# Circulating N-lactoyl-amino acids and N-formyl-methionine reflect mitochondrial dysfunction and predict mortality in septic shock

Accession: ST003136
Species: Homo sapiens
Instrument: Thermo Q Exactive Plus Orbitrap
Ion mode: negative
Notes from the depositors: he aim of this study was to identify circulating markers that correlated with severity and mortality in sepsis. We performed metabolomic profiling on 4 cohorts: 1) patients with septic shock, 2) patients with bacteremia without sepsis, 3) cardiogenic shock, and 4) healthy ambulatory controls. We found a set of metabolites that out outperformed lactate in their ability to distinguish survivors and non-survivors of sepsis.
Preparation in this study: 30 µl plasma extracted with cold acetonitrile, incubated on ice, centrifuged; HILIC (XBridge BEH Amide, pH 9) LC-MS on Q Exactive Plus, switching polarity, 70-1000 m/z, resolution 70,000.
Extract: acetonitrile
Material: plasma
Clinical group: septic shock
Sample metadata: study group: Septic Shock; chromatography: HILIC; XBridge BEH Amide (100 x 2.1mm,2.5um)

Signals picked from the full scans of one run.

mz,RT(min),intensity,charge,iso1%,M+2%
91.030,3.91,2.3e5,-,-,-
359.006,3.91,2.2e5,-,-,-
241.145,3.91,1.2e5,-,-,-
383.099,3.91,1.2e5,-,-,-
295.121,3.91,1.1e5,-,-,-
109.041,3.91,9.3e4,-,-,-
208.083,3.91,8.7e4,-,-,-
227.129,3.91,7.9e4,-,-,-
87.045,3.93,1.1e6,-,-,-
453.071,3.93,8.4e5,1,15,-
747.236,3.93,7.6e5,1,38,-
231.064,3.93,5.9e5,-,-,-
535.218,3.93,3.2e5,-,-,-
233.103,3.93,2.7e5,-,-,-
769.218,3.93,2.5e5,-,-,-
311.517,3.93,2.5e5,-,-,-
233.061,3.93,2.0e5,-,-,-
624.042,3.93,1.9e5,-,-,-
220.065,3.93,1.8e5,-,-,-
148.070,3.93,1.4e5,-,-,-
385.114,3.93,1.1e5,-,-,-
195.087,3.95,1.6e6,1,7,-
99.045,3.95,1.4e6,-,-,-
83.025,3.95,1.2e6,-,-,-
335.054,3.95,8.2e5,-,-,-
229.145,3.95,3.4e5,1,15,-
201.007,3.95,3.1e5,-,-,-
673.199,3.95,2.9e5,-,-,-
321.064,3.95,2.9e5,-,-,-
565.141,3.95,2.4e5,-,-,-
337.050,3.95,2.3e5,-,-,-
236.971,3.95,2.2e5,-,-,-
170.057,3.95,2.0e5,-,-,-
248.096,3.95,2.0e5,-,-,-
207.008,3.95,1.8e5,-,-,-
319.048,3.95,1.4e5,-,-,-
170.046,3.95,9.1e4,-,-,-
289.104,3.95,8.9e4,-,-,-
189.113,3.95,8.3e4,-,-,-
279.099,3.97,1.3e6,1,12,-
160.061,3.97,5.5e5,-,-,-
365.090,3.97,3.8e5,-,-,-
357.036,3.97,3.3e5,-,-,-
83.050,3.97,3.0e5,-,-,-
325.081,3.97,2.6e5,-,-,-
171.041,3.97,1.4e5,-,-,-
172.098,3.97,1.3e5,-,-,-
84.951,3.97,1.3e5,-,-,-
236.056,3.97,1.0e5,-,-,-
359.033,3.97,1.0e5,-,-,-
401.146,3.97,9.6e4,-,-,-
364.093,3.97,9.0e4,-,-,-
326.088,3.99,1.2e6,1,16,-
143.035,3.99,1.1e6,-,-,-
304.013,3.99,1.5e5,-,-,-
141.056,3.99,1.4e5,-,-,-
273.092,3.99,1.3e5,-,-,-
309.146,3.99,9.8e4,-,-,-
315.042,3.99,8.4e4,-,-,-
343.067,4.01,1.5e6,-,-,-
178.018,4.01,9.4e5,-,-,-
267.073,4.01,6.7e5,-,-,-
131.071,4.01,5.2e5,-,-,-
116.018,4.01,4.7e5,-,-,-
153.019,4.01,4.2e5,-,-,-
259.130,4.01,2.0e5,-,-,-
214.109,4.01,7.9e4,-,-,-
282.989,4.03,5.4e5,-,-,-
273.107,4.03,3.4e5,-,-,-
209.013,4.03,2.8e5,-,-,-
187.072,4.03,1.6e5,-,-,-
228.064,4.03,1.2e5,-,-,-
354.083,4.03,8.8e4,-,-,-
539.250,4.05,1.3e6,1,29,-
499.084,4.05,8.4e5,-,-,-
112.017,4.05,3.3e5,-,-,-
124.002,4.05,2.8e5,-,-,-
393.050,4.05,2.6e5,-,-,-
116.050,4.05,2.4e5,-,-,-
360.047,4.05,2.2e5,-,-,-
175.098,4.05,2.1e5,-,-,-
192.088,4.05,1.5e5,-,-,-
127.001,4.05,1.0e5,-,-,-
344.073,4.07,8.3e5,-,-,-
347.037,4.07,6.7e5,-,-,-
149.045,4.07,5.0e5,-,-,-
156.007,4.07,4.6e5,-,-,-
227.104,4.07,4.6e5,-,-,-
254.935,4.07,3.8e5,-,-,-
127.015,4.07,2.4e5,-,-,-
91.029,4.08,1.5e6,-,-,-
363.166,4.08,7.5e5,1,15,-
537.234,4.08,5.8e5,-,-,-
289.084,4.08,3.9e5,-,-,-
155.005,4.08,3.1e5,-,-,-
220.976,4.08,3.1e5,-,-,-
283.119,4.08,2.9e5,-,-,-
278.998,4.08,1.6e5,-,-,-
389.084,4.08,1.5e5,-,-,-
147.045,4.10,1.1e6,-,-,-
223.082,4.10,9.2e5,-,-,-
670.106,4.10,8.3e5,-,-,-
769.217,4.10,7.1e5,1,33,-
123.045,4.10,6.9e5,-,-,-
194.046,4.10,5.5e5,-,-,-
92.025,4.10,4.9e5,-,-,-
137.024,4.10,4.9e5,-,-,-
350.001,4.10,4.7e5,-,-,-
257.035,4.10,4.7e5,-,-,-
150.056,4.10,4.2e5,-,-,-
174.037,4.10,3.9e5,-,-,-
565.141,4.10,3.0e5,-,-,-
295.984,4.10,2.8e5,-,-,-
562.177,4.10,2.6e5,-,-,-
409.091,4.10,1.6e5,-,-,-
277.074,4.12,1.4e6,-,-,-
201.038,4.12,1.4e6,-,-,-
474.141,4.12,1.0e6,-,-,-
635.128,4.12,7.7e5,-,-,-
171.027,4.12,7.5e5,-,-,-
185.076,4.12,6.4e5,-,-,-
93.039,4.12,6.2e5,-,-,-
280.083,4.12,6.2e5,-,-,-
269.088,4.12,5.4e5,-,-,-
470.135,4.12,4.4e5,-,-,-
285.061,4.12,3.5e5,-,-,-
485.128,4.12,3.3e5,-,-,-
181.050,4.12,3.2e5,-,-,-
165.069,4.12,2.8e5,-,-,-
253.093,4.12,2.8e5,-,-,-
275.113,4.12,2.6e5,-,-,-
233.066,4.12,2.5e5,-,-,-
156.067,4.12,2.4e5,-,-,-
272.098,4.12,2.4e5,-,-,-
247.995,4.12,2.1e5,-,-,-
473.145,4.12,2.0e5,-,-,-
204.048,4.14,1.4e6,-,-,-
653.220,4.14,1.2e6,-,-,-
71.014,4.14,1.2e6,-,-,-
224.022,4.14,1.0e6,-,-,-
221.012,4.14,9.9e5,-,-,-
207.077,4.14,8.7e5,-,-,-
89.484,4.14,6.6e5,-,-,-
541.113,4.14,6.5e5,-,-,-
88.568,4.14,6.1e5,-,-,-
118.031,4.14,5.6e5,-,-,-
291.018,4.14,4.9e5,-,-,-
289.037,4.14,4.8e5,-,-,-
259.013,4.14,4.5e5,-,-,-
207.058,4.14,4.4e5,-,-,-
92.518,4.14,3.6e5,-,-,-
554.108,4.14,3.6e5,-,-,-
276.077,4.14,3.1e5,-,-,-
91.555,4.14,2.9e5,-,-,-
657.111,4.14,2.7e5,-,-,-
196.047,4.14,1.7e5,-,-,-
395.028,4.14,1.7e5,-,-,-
199.038,4.14,1.3e5,-,-,-
193.071,4.16,1.6e6,-,-,-
115.020,4.16,1.0e6,-,-,-
627.375,4.16,8.8e5,1,31,-
196.082,4.16,8.8e5,-,-,-
422.076,4.16,7.2e5,-,-,-
155.002,4.16,6.7e5,-,-,-
215.033,4.16,6.6e5,-,-,-
207.087,4.16,6.6e5,-,-,-
218.049,4.16,5.0e5,-,-,-
218.064,4.16,5.0e5,-,-,-
160.040,4.16,4.8e5,-,-,-
328.151,4.16,3.8e5,-,-,-
174.077,4.16,3.2e5,-,-,-
182.028,4.16,3.2e5,-,-,-
323.080,4.16,3.1e5,-,-,-
217.030,4.16,2.6e5,-,-,-
114.024,4.16,2.4e5,-,-,-
337.057,4.16,1.5e5,-,-,-
292.047,4.16,1.5e5,-,-,-
144.045,4.16,1.3e5,-,-,-
215.054,4.18,1.2e6,-,-,-
233.060,4.18,1.0e6,-,-,-
185.043,4.18,9.4e5,-,-,-
214.077,4.18,8.7e5,-,-,-
304.013,4.18,7.3e5,-,-,-
250.987,4.18,5.2e5,-,-,-
147.030,4.18,5.1e5,-,-,-
162.023,4.18,4.0e5,-,-,-
235.039,4.18,2.6e5,-,-,-
315.074,4.18,2.1e5,-,-,-
527.286,4.18,2.1e5,-,-,-
131.071,4.20,1.0e6,-,-,-
152.035,4.20,6.8e5,-,-,-
285.145,4.20,6.3e5,-,-,-
313.056,4.20,4.6e5,-,-,-
202.072,4.20,3.4e5,-,-,-
279.087,4.20,2.8e5,-,-,-
455.117,4.20,2.7e5,-,-,-
427.218,4.20,2.6e5,-,-,-
347.171,4.20,2.3e5,-,-,-
157.087,4.20,1.9e5,-,-,-
279.233,4.20,8.0e4,-,-,-
270.008,4.22,1.5e6,-,-,-
345.057,4.22,8.7e5,-,-,-
261.079,4.22,7.9e5,-,-,-
417.104,4.22,4.0e5,-,-,-
383.192,4.22,3.9e5,-,-,-
264.089,4.22,3.7e5,-,-,-
260.082,4.22,2.7e5,-,-,-
275.095,4.22,2.5e5,-,-,-
563.161,4.22,2.1e5,-,-,-
493.207,4.22,2.0e5,-,-,-
221.006,4.22,1.9e5,-,-,-
97.030,4.22,1.7e5,-,-,-
403.161,4.22,1.5e5,-,-,-
112.040,4.22,1.3e5,-,-,-
249.062,4.22,1.1e5,-,-,-
539.250,4.24,1.6e6,1,35,-
360.076,4.24,1.5e6,1,15,-
167.013,4.24,1.2e6,-,-,-
99.009,4.24,1.2e6,-,-,-
301.073,4.24,1.2e6,-,-,-
220.976,4.24,1.0e6,-,-,-
174.017,4.24,9.5e5,-,-,-
289.072,4.24,8.7e5,-,-,-
379.088,4.24,7.6e5,-,-,-
159.077,4.24,6.1e5,-,-,-
183.030,4.24,5.9e5,-,-,-
293.014,4.24,4.1e5,-,-,-
338.088,4.24,4.1e5,-,-,-
288.966,4.24,3.7e5,-,-,-
397.099,4.24,3.4e5,-,-,-
300.077,4.24,2.7e5,-,-,-
377.090,4.24,2.7e5,-,-,-
223.098,4.24,2.5e5,-,-,-
173.056,4.24,2.3e5,-,-,-
127.040,4.24,2.3e5,-,-,-
125.024,4.24,2.0e5,-,-,-
136.892,4.24,1.8e5,-,-,-
93.010,4.24,1.7e5,-,-,-
381.067,4.24,1.4e5,-,-,-
228.064,4.24,8.8e4,-,-,-
256.236,4.24,8.7e4,-,-,-
186.077,4.26,7.2e5,-,-,-
339.166,4.26,6.5e5,-,-,-
190.072,4.26,6.0e5,-,-,-
284.969,4.26,4.8e5,-,-,-
212.090,4.26,4.2e5,-,-,-
357.083,4.26,3.7e5,-,-,-
151.061,4.26,2.8e5,-,-,-
161.082,4.26,1.9e5,-,-,-
254.103,4.26,1.6e5,-,-,-
381.080,4.26,1.1e5,-,-,-
229.144,4.26,9.7e4,-,-,-
295.140,4.28,1.0e6,-,-,-
811.823,4.28,9.7e5,-,-,-
188.093,4.28,6.8e5,-,-,-
182.049,4.28,6.3e5,-,-,-
144.067,4.28,6.1e5,-,-,-
302.055,4.28,3.2e5,-,-,-
813.821,4.28,3.0e5,-,-,-
269.055,4.28,2.8e5,-,-,-
233.078,4.28,1.9e5,-,-,-
433.110,4.28,1.5e5,-,-,-
143.046,4.28,1.4e5,-,-,-
188.954,4.28,1.2e5,-,-,-
177.023,4.28,8.5e4,-,-,-
106.041,4.28,8.5e4,-,-,-
135.895,4.28,8.0e4,-,-,-
775.847,4.30,1.7e6,1,20,-
135.068,4.30,1.7e6,-,-,-
304.122,4.30,1.3e6,1,13,-
217.976,4.30,5.3e5,-,-,-
91.051,4.30,4.5e5,-,-,-
126.905,4.30,4.3e5,-,-,-
103.015,4.30,4.1e5,-,-,-
231.068,4.30,3.0e5,-,-,-
283.068,4.30,2.6e5,-,-,-
835.868,4.30,2.6e5,-,-,-
301.021,4.30,2.0e5,-,-,-
93.035,4.30,1.2e5,-,-,-
419.229,4.30,1.1e5,-,-,-
246.008,4.30,1.1e5,-,-,-
271.155,4.30,8.2e4,-,-,-
153.030,4.32,1.2e6,1,8,-
85.005,4.32,7.9e5,-,-,-
487.132,4.32,6.2e5,1,23,-
189.014,4.32,2.8e5,-,-,-
244.059,4.32,2.6e5,-,-,-
159.030,4.32,2.6e5,-,-,-
350.088,4.32,2.3e5,-,-,-
201.088,4.32,2.3e5,-,-,-
119.030,4.32,1.7e5,-,-,-
280.997,4.32,1.6e5,-,-,-
509.113,4.32,1.3e5,-,-,-
317.068,4.32,1.3e5,-,-,-
399.080,4.32,1.3e5,-,-,-
251.114,4.34,1.7e6,1,8,10
401.016,4.34,1.2e6,1,18,-
574.092,4.34,6.3e5,1,18,-
271.130,4.34,4.7e5,-,-,-
212.002,4.34,4.3e5,-,-,-
616.145,4.34,3.7e5,-,-,-
350.039,4.34,3.4e5,-,-,-
265.044,4.34,3.1e5,-,-,-
124.023,4.34,2.3e5,-,-,-
200.104,4.34,2.2e5,-,-,-
580.112,4.34,1.8e5,-,-,-
168.012,4.34,1.8e5,-,-,-
202.109,4.34,1.5e5,-,-,-
306.058,4.34,1.5e5,-,-,-
334.133,4.34,1.4e5,-,-,-
410.060,4.34,1.3e5,-,-,-
412.039,4.34,1.2e5,-,-,-
394.028,4.34,1.1e5,-,-,-
109.041,4.34,9.6e4,-,-,-
435.089,4.34,9.3e4,-,-,-
175.097,4.34,8.7e4,-,-,-
387.093,4.36,4.1e5,1,21,-
292.997,4.36,2.4e5,-,-,-
203.092,4.36,2.4e5,-,-,-
527.213,4.36,1.7e5,-,-,-
203.104,4.36,1.1e5,-,-,-
159.066,4.36,9.5e4,-,-,-
294.112,4.36,9.4e4,-,-,-
112.052,4.37,1.3e6,-,-,-
244.083,4.37,8.3e5,-,-,-
140.010,4.37,3.8e5,-,-,-
427.085,4.37,2.9e5,-,-,-
210.044,4.37,2.8e5,-,-,-
959.870,4.37,2.4e5,-,-,-
119.030,4.37,2.4e5,-,-,-
343.103,4.37,2.2e5,-,-,-
165.005,4.37,1.8e5,-,-,-
231.018,4.37,1.7e5,-,-,-
140.035,4.37,1.7e5,-,-,-
170.081,4.37,1.5e5,-,-,-
184.013,4.37,1.4e5,-,-,-
384.080,4.37,1.3e5,-,-,-
391.059,4.37,1.3e5,-,-,-
345.083,4.37,1.3e5,-,-,-
180.034,4.37,1.2e5,-,-,-
146.046,4.39,1.4e6,-,-,-
207.087,4.39,1.3e6,-,-,-
154.062,4.39,1.3e6,-,-,-
142.051,4.39,1.2e6,-,-,-
217.052,4.39,1.1e6,1,6,-
303.029,4.39,7.9e5,-,-,-
613.359,4.39,6.3e5,1,38,-
246.067,4.39,5.4e5,-,-,-
280.070,4.39,5.2e5,-,-,-
220.062,4.39,4.8e5,-,-,-
300.039,4.39,4.6e5,-,-,-
299.034,4.39,4.3e5,-,-,-
415.197,4.39,4.2e5,1,22,-
393.115,4.39,3.2e5,-,-,-
363.105,4.39,2.7e5,-,-,-
231.099,4.39,2.5e5,-,-,-
417.213,4.39,2.5e5,-,-,-
509.239,4.39,2.3e5,-,-,-
139.026,4.39,2.0e5,-,-,-
439.136,4.39,1.8e5,-,-,-
96.021,4.39,1.6e5,-,-,-
219.066,4.39,1.4e5,-,-,-
97.005,4.39,1.4e5,-,-,-
395.029,4.39,1.2e5,-,-,-
385.087,4.39,1.2e5,-,-,-
92.975,4.39,8.8e4,-,-,-
377.145,4.39,8.3e4,-,-,-
303.072,4.41,1.3e6,1,11,-
277.074,4.41,8.6e5,-,-,-
144.030,4.41,6.4e5,-,-,-
127.040,4.41,5.9e5,-,-,-
356.099,4.41,4.0e5,1,21,-
193.072,4.41,3.9e5,-,-,-
429.176,4.41,3.7e5,1,24,-
170.068,4.41,3.5e5,-,-,-
138.023,4.41,3.4e5,-,-,-
276.091,4.41,2.8e5,-,-,-
276.077,4.41,2.3e5,-,-,-
307.083,4.41,2.2e5,-,-,-
252.064,4.41,2.0e5,-,-,-
125.036,4.41,1.5e5,-,-,-
201.038,4.41,1.4e5,-,-,-
403.197,4.41,1.2e5,-,-,-
223.009,4.41,1.2e5,-,-,-
253.019,4.41,1.2e5,-,-,-
318.997,4.41,1.1e5,-,-,-
176.993,4.41,1.1e5,-,-,-
143.071,4.41,9.6e4,-,-,-
203.056,4.41,8.6e4,-,-,-
187.098,4.41,8.1e4,-,-,-
160.061,4.43,7.0e5,-,-,-
233.026,4.43,4.7e5,-,-,-
212.090,4.43,4.4e5,-,-,-
393.104,4.43,3.4e5,-,-,-
177.077,4.43,3.4e5,-,-,-
197.049,4.43,3.1e5,-,-,-
180.981,4.43,2.9e5,-,-,-
225.113,4.43,2.7e5,-,-,-
131.084,4.43,2.5e5,-,-,-
155.108,4.43,2.5e5,-,-,-
